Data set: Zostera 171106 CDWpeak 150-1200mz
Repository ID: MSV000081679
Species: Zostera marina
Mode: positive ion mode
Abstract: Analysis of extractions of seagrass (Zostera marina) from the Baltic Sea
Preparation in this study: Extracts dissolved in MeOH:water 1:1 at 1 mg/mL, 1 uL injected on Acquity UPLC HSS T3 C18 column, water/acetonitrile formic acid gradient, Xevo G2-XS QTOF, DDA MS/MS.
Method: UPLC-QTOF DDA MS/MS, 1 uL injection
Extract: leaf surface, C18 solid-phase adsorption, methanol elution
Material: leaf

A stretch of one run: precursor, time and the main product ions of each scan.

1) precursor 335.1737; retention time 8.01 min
328.1908:20 321.3164:19 301.2680:27 298.1356:52 297.2409:28 296.3322:54 296.0229:26 295.1608:24 293.0736:24 293.0286:26 289.2586:21 266.0014:18 257.1030:100 256.0970:18 253.0910:21 234.9077:20 215.8893:18 214.0328:19 205.0354:26 186.0120:32 177.0029:26 171.9966:39 163.1461:26 160.0363:31

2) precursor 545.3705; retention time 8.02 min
516.3790:3 489.4009:4 489.3805:4 488.4043:5 488.3818:12 487.4140:8 487.3865:21 486.3904:56 478.0174:4 474.9474:4 468.7174:3 451.4335:3 449.3579:5 448.3520:30 447.3644:15 447.3490:13 446.3589:100 439.1437:4 413.2771:5 411.3729:5 387.1248:3 383.1761:5 379.3010:3 378.2944:9 354.1606:4 342.1278:4 315.1971:6 312.2458:3 311.2313:3 291.1751:9 275.2703:4 264.2668:4 258.2179:3 245.1565:3 190.9104:3 176.1423:3

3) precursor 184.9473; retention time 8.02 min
179.2135:81 171.0795:100 168.1239:81 164.1176:73 159.0950:81 159.0864:73

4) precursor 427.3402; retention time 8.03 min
325.3298:16 324.3260:100 311.2952:20 309.2795:3

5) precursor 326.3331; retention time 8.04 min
326.3285:4 286.1721:16 285.1674:100 285.1148:2 285.1003:6 247.8768:2 245.8801:13 244.8829:4 243.8840:27 229.1066:14 215.8923:3 173.0418:2 155.0296:3

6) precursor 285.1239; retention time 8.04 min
268.2772:11 260.2437:9 251.1296:10 247.8813:11 247.1709:9 245.8860:12 245.8704:9 245.0224:19 244.8863:19 243.8844:100 240.2357:13 240.2256:15 233.1418:11 229.1088:9 229.1000:9 225.8809:10 217.8996:9 215.8901:9 204.9810:48 197.1143:11 160.0898:9

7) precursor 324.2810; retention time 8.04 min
286.1725:14 285.1676:100 285.1022:10 284.1682:5 245.8819:11 244.8862:3 243.8848:34 229.1076:10 215.8962:2 155.0338:5

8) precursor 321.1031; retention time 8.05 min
311.9211:34 307.2508:20 306.1270:22 290.1352:25 290.1241:20 289.1256:85 284.2904:22 284.1657:100 283.0452:26 282.0443:43 281.1774:24 281.1008:18 281.0763:26 280.2734:23 280.0438:41 279.1056:21 279.0894:65 279.0555:52 273.0943:51 253.1643:21 242.8819:19 241.8946:63 241.8817:97 240.8913:48 240.8345:21 239.0131:26 220.0644:20 213.8999:33 169.0100:23

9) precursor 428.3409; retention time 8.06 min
326.3336:3 325.3308:14 324.3268:59 312.3010:11 311.2950:100 309.2807:12

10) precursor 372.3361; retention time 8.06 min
358.2540:6 356.3797:9 355.3808:50 354.3684:100 343.1687:5 336.3583:14 335.2133:4 333.2101:4 333.1402:4 328.8969:6 324.3646:6 316.2417:15 312.1160:5 310.3646:7 310.3537:5 269.2607:7 268.2651:58 256.2516:4 255.2332:27 240.9810:4

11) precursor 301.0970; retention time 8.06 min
294.1582:21 286.2245:22 265.2211:17 263.1280:27 262.2036:18 261.2440:49 261.1815:17 261.1695:100 252.2669:15 249.0644:24 233.1459:21 222.8651:16 221.9483:15 219.1331:18 218.9758:29 201.1311:15 200.8691:15 189.1671:19 163.1016:27

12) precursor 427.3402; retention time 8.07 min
326.3367:2 325.3294:19 324.3252:76 312.3015:7 311.2950:100 310.2870:4 309.2810:18

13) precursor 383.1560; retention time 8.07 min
369.3966:4 369.3835:4 368.3919:100 366.3900:5 366.3674:11 350.3740:8 349.3752:4 346.2879:4 345.2404:4 343.2651:7 343.2316:5 343.1408:9 338.3698:6 327.1477:5 327.1300:4 326.3229:5 324.3636:12 324.3278:47 311.3051:4 301.8729:5 301.1971:4 301.0784:11 297.2728:4 271.1708:4 258.2425:5 258.2196:5 215.1032:4

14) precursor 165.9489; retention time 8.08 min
166.1240:1 166.0887:3 166.0801:1 166.0694:1 165.9817:100 165.9525:1 165.1305:2 165.0717:1 165.0631:1

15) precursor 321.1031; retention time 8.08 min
289.1198:15 284.1667:15 283.1042:19 282.1049:27 281.8198:48 281.1769:23 281.0489:21 279.2321:18 279.0956:100 262.1950:17 262.0881:18 249.0918:30 248.1776:16 243.0938:13 241.8897:100 241.8737:29 240.8867:55 240.8293:23 239.0978:14 237.9578:14 197.8580:21 179.1485:17 168.1089:21 167.1726:17

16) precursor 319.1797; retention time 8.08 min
304.2199:54 304.1541:29 282.2058:51 281.1097:42 280.0956:39 279.2673:45 279.1747:59 279.1562:73 279.0970:39 278.1274:40 278.0782:70 278.0507:100 277.2163:29 259.1874:44 250.0857:29 240.8930:64 240.8838:48 239.1480:36 238.9061:32 235.8574:30 232.1758:36 227.1817:34 221.9896:37 221.9791:84 221.8372:36 199.1203:33 196.0020:84 180.9549:34 174.9440:30 167.9956:52 155.0260:31

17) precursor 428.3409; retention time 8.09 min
325.3297:6 324.3275:24 312.2993:15 311.2956:100 309.2793:16

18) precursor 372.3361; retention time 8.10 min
372.3317:13 357.1763:9 355.3894:17 354.3761:98 354.3584:19 335.1839:11 333.2137:13 331.1903:22 331.1774:21 328.0114:11 327.1154:9 324.3717:11 319.0760:11 316.2539:11 316.2322:13 313.1809:11 292.0451:10 290.8578:10 284.2594:11 283.2631:19 272.8953:12 269.2681:25 268.2643:100 255.2513:9 255.2337:58 252.0548:9 250.8674:11 249.8083:10 187.0397:10 187.0102:11 163.1518:9

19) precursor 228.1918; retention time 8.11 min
228.1957:59 189.0209:29 187.9814:34 186.9884:72 186.9760:74 186.9538:100 186.1131:21 185.9949:32 185.9844:34 179.1825:23 175.1443:58 173.0572:32 169.0875:22 166.9753:19 154.9644:23

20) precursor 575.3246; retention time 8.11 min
567.3956:22 563.6171:20 519.4050:27 519.2501:21 494.7952:38 446.7010:27 444.3407:49 436.2717:28 417.1808:34 413.5036:26 411.7071:52 406.2322:51 405.2524:26 405.2364:61 405.2183:100 399.2264:24 361.1821:21 343.0182:21 295.1646:20 235.1354:21 199.1423:33

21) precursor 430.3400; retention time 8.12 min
312.2985:17 311.2942:100

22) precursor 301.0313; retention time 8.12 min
286.2546:48 286.2318:69 265.1121:65 262.2766:84 262.2102:45 262.1509:100 262.0497:71 261.2031:58 258.2751:50 243.2236:53 205.1897:53 203.1031:47 192.9502:50 187.0976:85 183.1242:63 168.0849:50

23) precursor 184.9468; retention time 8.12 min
166.0292:100 164.1674:60 158.0907:83 152.0692:77

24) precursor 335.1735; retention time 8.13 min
305.1678:51 303.3036:49 296.2508:77 295.2411:100 287.2107:44 277.2243:48 276.2052:53 264.0038:41 255.8594:74 255.1012:43 249.2601:44 244.2179:43 205.9192:58 186.9974:41 179.1830:42

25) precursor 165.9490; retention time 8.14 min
166.1604:1 166.1270:1 166.1032:1 166.0895:1 166.0711:1 165.9824:100 165.1272:2 165.0844:1 165.0715:1

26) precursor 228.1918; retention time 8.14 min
228.1944:44 212.2395:20 209.9438:19 191.0488:28 188.9760:56 186.9958:31 186.9813:100 186.9590:56 186.0540:25 185.9893:19 185.1365:20 184.1178:20 178.9959:19 175.9945:23 175.1427:35 168.0909:24 153.9573:23

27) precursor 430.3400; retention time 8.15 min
312.3012:13 312.2881:5 311.2942:100

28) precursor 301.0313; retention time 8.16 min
285.1640:91 283.2025:58 283.1473:51 282.2087:61 269.8391:64 260.9607:55 259.2331:73 259.1691:52 257.1586:46 257.1027:51 243.1712:69 239.1379:100 226.1976:48 219.8915:64 217.8856:55 217.1317:46 213.1163:66 203.0508:82 154.0041:46

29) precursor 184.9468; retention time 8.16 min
173.0878:89 152.9980:100 150.9483:89

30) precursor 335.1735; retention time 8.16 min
335.1743:100 321.3203:47 303.3133:30 303.3000:17 298.1563:19 297.2457:27 297.2221:26 296.3433:19 296.2530:26 293.2044:22 278.2323:17 277.2144:28 255.0766:18 253.9593:20 230.9828:33 214.8768:23 213.2628:21 209.1970:22 207.1380:28 196.0197:20 191.1765:19 189.1601:25 150.8669:23

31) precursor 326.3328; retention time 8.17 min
285.1693:15 285.1031:21 246.8861:9 245.8806:51 244.8778:8 243.8841:100 215.8883:12

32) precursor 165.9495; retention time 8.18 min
153.0616:100

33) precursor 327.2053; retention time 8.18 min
285.1743:15 285.1615:12 285.1044:20 246.8841:20 245.8804:100 244.8841:21 243.8865:38

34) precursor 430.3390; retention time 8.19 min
312.2965:14 311.2954:100 310.2849:3

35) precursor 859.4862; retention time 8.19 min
844.6084:21 730.9144:21 693.4867:16 691.3265:18 644.5472:20 618.7508:25 608.4445:15 589.4203:16 589.1160:23 571.0958:21 567.1520:17 563.5703:16 551.0432:19 525.2792:15 520.1223:21 495.1696:16 489.2447:23 453.2909:21 432.8703:21 423.2788:16 421.3412:24 419.8098:16 419.1282:24 417.2280:22 416.0966:23 412.0701:36 387.1537:18 385.0287:20 357.1631:100 357.1444:35 330.9577:16 313.2874:17 266.2852:23 242.2324:23 184.0763:41 164.9266:22

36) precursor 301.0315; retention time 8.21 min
285.2250:64 285.1818:100 274.1314:64 270.1122:42 264.0709:45 263.2391:47 263.0332:58 262.2349:70 259.2540:58 258.9032:55 227.1459:70 218.9375:45 185.1114:78 157.1080:47

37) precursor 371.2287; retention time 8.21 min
371.2310:8 354.3763:16 343.3331:8 333.2323:10 330.1487:12 317.2697:9 284.2678:8 283.2620:7 283.2471:7 282.2844:24 269.2631:7 268.2754:27 268.2606:100 263.2820:8 255.8722:8 255.2483:7 255.2332:21 254.2545:8 221.9915:7 209.1954:15 162.9025:12 160.8749:8

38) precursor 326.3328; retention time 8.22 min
285.1711:13 285.1029:21 245.8782:34 243.8840:100

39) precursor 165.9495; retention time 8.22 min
166.1268:1 166.1179:2 166.1037:1 166.0928:1 166.0822:1 166.0742:1 166.0643:1 165.9825:100 165.1329:4 165.0707:1 165.0603:1

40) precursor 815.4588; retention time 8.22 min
797.5823:46 796.5412:34 778.5824:27 734.5793:32 655.4039:30 649.1420:27 629.2271:32 623.3420:29 596.0728:37 575.3548:27 545.4797:30 544.5137:32 543.5493:29 540.1420:37 499.3666:32 494.4402:29 481.3461:33 480.3245:48 480.2557:30 461.1765:28 390.2504:100 359.1533:49 359.1193:48 357.1516:81 357.1324:30 355.2347:39 308.2940:34 303.1115:27 289.9412:37 282.1721:33 267.1577:30 233.2214:25 231.0100:25 204.9924:27 155.1051:48 150.0923:29
